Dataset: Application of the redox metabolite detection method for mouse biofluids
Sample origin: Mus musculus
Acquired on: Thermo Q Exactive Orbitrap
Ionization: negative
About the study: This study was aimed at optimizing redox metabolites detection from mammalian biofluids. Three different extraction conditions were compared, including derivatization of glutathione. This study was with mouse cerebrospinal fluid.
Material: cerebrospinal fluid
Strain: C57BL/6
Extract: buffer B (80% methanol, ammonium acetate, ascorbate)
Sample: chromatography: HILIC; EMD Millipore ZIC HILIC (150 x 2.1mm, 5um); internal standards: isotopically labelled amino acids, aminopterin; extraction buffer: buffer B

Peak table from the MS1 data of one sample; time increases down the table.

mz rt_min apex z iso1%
397.861 19.19 6.7e4 - -
515.833 19.19 3.4e4 - -
403.877 19.19 3.4e4 - -
495.837 19.19 3.4e4 - -
654.787 19.19 3.2e4 - -
548.818 19.21 2.8e4 - -
439.865 19.22 4.3e4 - -
735.756 19.22 3.5e4 - -
640.785 19.22 2.7e4 - -
601.802 19.22 2.6e4 - -
389.873 19.22 2.3e4 - -
120.973 19.24 1.3e5 - -
115.040 19.24 9.8e4 - -
523.822 19.24 3.6e4 - -
662.775 19.24 3.5e4 - -
674.784 19.24 2.8e4 - -
103.040 19.24 2.5e4 - -
841.724 19.24 2.3e4 - -
822.727 19.24 2.3e4 - -
629.789 19.24 2.2e4 - -
375.871 19.24 2.2e4 - -
76.970 19.27 1.2e5 - -
88.004 19.27 7.8e4 - -
386.882 19.27 4.9e4 - -
609.793 19.27 3.8e4 - -
556.809 19.27 3.3e4 - -
333.900 19.27 3.2e4 - -
621.800 19.27 2.9e4 - -
768.742 19.27 2.8e4 - -
93.019 19.27 2.7e4 - -
682.774 19.27 2.6e4 - -
715.759 19.27 2.4e4 - -
298.048 19.27 2.3e4 - -
757.764 19.27 2.3e4 - -
199.098 19.27 2.2e4 - -
858.051 19.27 2.2e4 - -
117.020 19.29 1.5e5 - -
788.741 19.29 4.2e4 - -
121.041 19.29 3.4e4 - -
673.774 19.29 2.6e4 - -
113.000 19.29 2.5e4 - -
112.041 19.29 2.5e4 - -
874.708 19.29 2.2e4 - -
228.945 19.32 2.8e4 - -
780.750 19.32 2.5e4 - -
760.755 19.32 2.4e4 - -
716.763 19.32 2.3e4 - -
84.009 19.34 7.8e4 - -
100.982 19.34 3.2e4 - -
99.045 19.34 2.8e4 - -
169.099 19.34 2.5e4 - -
105.020 19.37 1.2e5 - -
228.921 19.37 3.0e4 - -
161.046 19.37 2.1e4 - -
110.025 19.39 1.5e5 - -
950.694 19.39 1.3e5 - -
80.965 19.39 1.2e5 - -
93.035 19.39 9.9e4 - -
88.004 19.39 7.8e4 - -
96.978 19.39 6.0e4 - -
128.036 19.42 1.6e5 - -
966.019 19.42 8.7e4 - -
864.725 19.42 7.6e4 - -
792.247 19.42 6.0e4 - -
789.746 19.42 4.8e4 - -
803.076 19.42 4.1e4 - -
931.365 19.42 2.8e4 3 198
732.434 19.42 2.7e4 - -
150.002 19.42 2.5e4 - -
93.019 19.42 2.4e4 - -
115.004 19.42 2.3e4 - -
76.970 19.44 1.4e5 - -
767.419 19.44 1.1e5 - -
162.955 19.44 8.8e4 - -
898.212 19.44 5.5e4 2 67
188.948 19.44 5.3e4 - -
686.784 19.44 4.4e4 - -
931.031 19.44 3.9e4 - -
560.820 19.44 3.9e4 - -
158.989 19.44 3.8e4 - -
166.041 19.44 2.6e4 - -
334.919 19.44 2.5e4 - -
979.349 19.47 5.6e4 - -
768.089 19.47 3.7e4 - -
140.973 19.47 3.7e4 - -
220.147 19.47 3.2e4 - -
932.703 19.47 2.9e4 - -
944.697 19.47 2.9e4 - -
107.051 19.47 2.8e4 - -
838.733 19.47 2.8e4 - -
165.974 19.47 2.7e4 - -
224.084 19.47 2.7e4 - -
124.002 19.47 2.2e4 - -
495.836 19.47 2.2e4 - -
228.205 19.47 2.2e4 - -
129.092 19.49 1.2e5 - -
983.680 19.49 9.6e4 - -
228.920 19.49 7.0e4 - -
825.232 19.49 6.5e4 - -
686.281 19.49 5.8e4 - -
